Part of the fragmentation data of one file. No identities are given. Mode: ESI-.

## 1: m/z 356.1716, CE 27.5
above 40% of base peak: 61.988

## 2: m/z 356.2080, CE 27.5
above 40% of base peak: 61.988

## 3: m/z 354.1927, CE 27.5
above 40% of base peak: 61.988

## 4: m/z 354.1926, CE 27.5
above 40% of base peak: 61.988 | below 10%: 59.014

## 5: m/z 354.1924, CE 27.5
above 40% of base peak: 61.988

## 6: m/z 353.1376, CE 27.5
above 40% of base peak: 59.014, 155.108, 191.056, 254.767, 119.834, 83.049

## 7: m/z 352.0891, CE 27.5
above 40% of base peak: 61.988 | below 10%: 256.055, 196.033, 153.019, 195.030, 255.051, 109.030

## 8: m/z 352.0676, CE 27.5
above 40% of base peak: 61.988

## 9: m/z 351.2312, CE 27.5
above 40% of base peak: 59.014, 99.208, 250.685, 216.255, 147.720, 57.450, 94.890, 64.256, 136.591, 81.264, 68.530, 63.842

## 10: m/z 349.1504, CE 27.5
above 40% of base peak: 59.014

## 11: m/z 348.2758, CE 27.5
above 40% of base peak: 59.014

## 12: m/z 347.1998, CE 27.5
above 40% of base peak: 311.224 | 10-40%: 265.148, 96.960 | below 10%: 153.129

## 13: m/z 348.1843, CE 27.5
above 40% of base peak: 59.014 | 10-40%: 310.210, 198.122, 197.118 | below 10%: 292.200, 89.107, 81.882, 141.905

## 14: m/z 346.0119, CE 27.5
above 40% of base peak: 61.988 | 10-40%: 204.000, 59.014 | below 10%: 203.023, 202.028

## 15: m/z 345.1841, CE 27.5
above 40% of base peak: 59.014, 291.196, 225.769, 80.955

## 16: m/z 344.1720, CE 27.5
above 40% of base peak: 301.167 | 10-40%: 217.071, 285.134, 141.912

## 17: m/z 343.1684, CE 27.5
above 40% of base peak: 59.014 | 10-40%: 118.853, 281.989, 67.026

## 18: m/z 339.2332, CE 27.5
above 40% of base peak: 163.113 | 10-40%: 339.233

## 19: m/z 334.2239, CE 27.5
above 40% of base peak: 61.988

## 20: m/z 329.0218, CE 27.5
above 40% of base peak: 159.015, 187.010, 59.014 | 10-40%: 201.025 | below 10%: 117.004, 170.979, 329.022, 115.025

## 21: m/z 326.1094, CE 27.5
above 40% of base peak: 61.988 | below 10%: 59.014

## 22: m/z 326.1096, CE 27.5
above 40% of base peak: 61.988 | 10-40%: 134.047 | below 10%: 59.014

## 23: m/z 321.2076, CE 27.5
above 40% of base peak: 59.014, 321.208

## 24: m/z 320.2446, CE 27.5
above 40% of base peak: 59.014

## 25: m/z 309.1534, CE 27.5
above 40% of base peak: 180.043, 148.053 | below 10%: 179.017, 309.152, 133.030

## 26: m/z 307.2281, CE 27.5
above 40% of base peak: 307.229 | below 10%: 113.097

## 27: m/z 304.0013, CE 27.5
above 40% of base peak: 61.988, 59.014 | 10-40%: 161.012, 160.016, 161.990 | below 10%: 159.015, 60.017, 204.000, 162.017, 202.027, 119.002, 203.023

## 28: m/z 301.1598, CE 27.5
above 40% of base peak: 301.160 | below 10%: 286.137, 178.912

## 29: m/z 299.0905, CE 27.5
above 40% of base peak: 101.061, 59.014, 181.032, 133.029, 137.024 | 10-40%: 72.018

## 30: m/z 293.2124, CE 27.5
above 40% of base peak: 96.960, 293.213 | below 10%: 221.155, 191.181

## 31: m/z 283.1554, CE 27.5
above 40% of base peak: 59.014

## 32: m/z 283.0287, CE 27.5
above 40% of base peak: 59.014, 201.026 | below 10%: 159.015, 157.035

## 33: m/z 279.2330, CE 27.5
above 40% of base peak: 279.233 | below 10%: 65.105, 71.194

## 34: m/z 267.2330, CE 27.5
above 40% of base peak: 267.233 | below 10%: 59.014

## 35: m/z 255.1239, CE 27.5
above 40% of base peak: 59.014

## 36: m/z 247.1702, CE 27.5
above 40% of base peak: 247.170

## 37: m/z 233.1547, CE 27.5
above 40% of base peak: 233.155 | below 10%: 59.014, 217.123

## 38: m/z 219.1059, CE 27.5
above 40% of base peak: 59.014

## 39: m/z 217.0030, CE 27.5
above 40% of base peak: 59.014 | 10-40%: 174.992, 217.003 | below 10%: 132.982

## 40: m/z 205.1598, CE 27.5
above 40% of base peak: 205.160 | below 10%: 189.130

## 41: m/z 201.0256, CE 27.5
above 40% of base peak: 59.014 | 10-40%: 201.026 | below 10%: 157.036

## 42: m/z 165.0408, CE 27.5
above 40% of base peak: 121.030, 149.010 | 10-40%: 137.025, 165.040 | below 10%: 93.001, 91.022, 74.991, 82.954, 93.993, 150.010

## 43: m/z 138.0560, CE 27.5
above 40% of base peak: 138.056, 123.033 | below 10%: 92.101

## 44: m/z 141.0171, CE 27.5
above 40% of base peak: 59.014

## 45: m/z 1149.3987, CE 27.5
above 40% of base peak: 354.146, 635.273 | 10-40%: 398.172, 282.125, 310.156, 336.136, 160.064, 294.125, 189.103 | below 10%: 161.072, 215.083, 406.141, 362.151, 535.221, 267.101, 173.072, 122.061, 188.095, 405.157, 491.194

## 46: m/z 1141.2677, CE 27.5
above 40% of base peak: 575.141, 161.025, 153.019, 195.030, 477.104, 203.035 | 10-40%: 255.052, 109.030, 135.045, 133.030, 179.035, 417.083, 175.040, 152.012, 607.169 | below 10%: 177.056, 225.041, 284.033, 285.040, 489.105, 149.061, 221.046, 245.046, 255.029, 297.063, 399.072

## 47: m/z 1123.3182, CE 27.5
above 40% of base peak: 96.970, 78.959, 439.086

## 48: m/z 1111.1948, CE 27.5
above 40% of base peak: 555.094, 283.025 | 10-40%: 403.083, 151.004, 119.050, 325.036 | below 10%: 107.014, 257.046, 297.041, 268.002, 239.035, 367.046, 309.040, 93.035, 255.030, 323.054, 269.046, 556.097, 125.024, 211.041

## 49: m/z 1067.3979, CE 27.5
above 40% of base peak: 575.141, 161.024, 153.019, 195.030, 477.105, 203.035 | 10-40%: 255.051, 109.030, 135.045, 133.030, 417.084, 179.035, 175.040 | below 10%: 225.041, 152.012, 177.056, 245.045, 297.063, 221.045, 607.168, 149.061, 576.143, 399.072

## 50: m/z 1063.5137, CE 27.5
above 40% of base peak: 133.030 | 10-40%: 177.019, 1063.513, 178.027, 134.038, 885.467, 137.024, 105.035 | below 10%: 841.476, 277.218, 179.035, 325.186, 135.045, 75.009, 327.158, 211.134, 326.189

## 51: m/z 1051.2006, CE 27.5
above 40% of base peak: 759.158, 283.025, 403.083, 151.004 | 10-40%: 555.094, 119.050, 325.036, 107.014 | below 10%: 963.221, 257.046, 297.041, 239.035, 367.046, 309.041, 268.002, 349.036, 93.035, 125.024, 409.057, 227.035, 323.055, 324.028, 429.061, 255.030, 435.036, 760.159, 365.067, 391.047

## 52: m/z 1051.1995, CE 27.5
above 40% of base peak: 759.158, 283.025, 403.083, 151.004 | 10-40%: 555.094, 119.050, 325.036, 107.014 | below 10%: 161.024, 963.217, 257.046, 297.040, 367.046, 309.040, 239.035, 268.002, 409.058, 255.030, 93.035, 125.024, 323.057, 429.063, 211.040, 349.035, 269.046, 324.027, 589.124, 760.163

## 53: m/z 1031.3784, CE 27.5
above 40% of base peak: 468.178, 244.098, 175.051, 161.048, 635.273, 233.093, 148.040 | 10-40%: 605.263, 150.056, 203.047, 202.088, 305.115, 232.086, 160.040, 190.075, 472.209, 287.104, 191.083, 174.043, 245.093 | below 10%: 216.067, 288.088, 176.059, 338.116, 173.036, 82.030, 162.056, 161.025

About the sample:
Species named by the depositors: Alsophila spinulosa
Mass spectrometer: Q Exactive
Project: Reference metabolome of Alsophila spinulosa, several tissues, redundant spectra removed
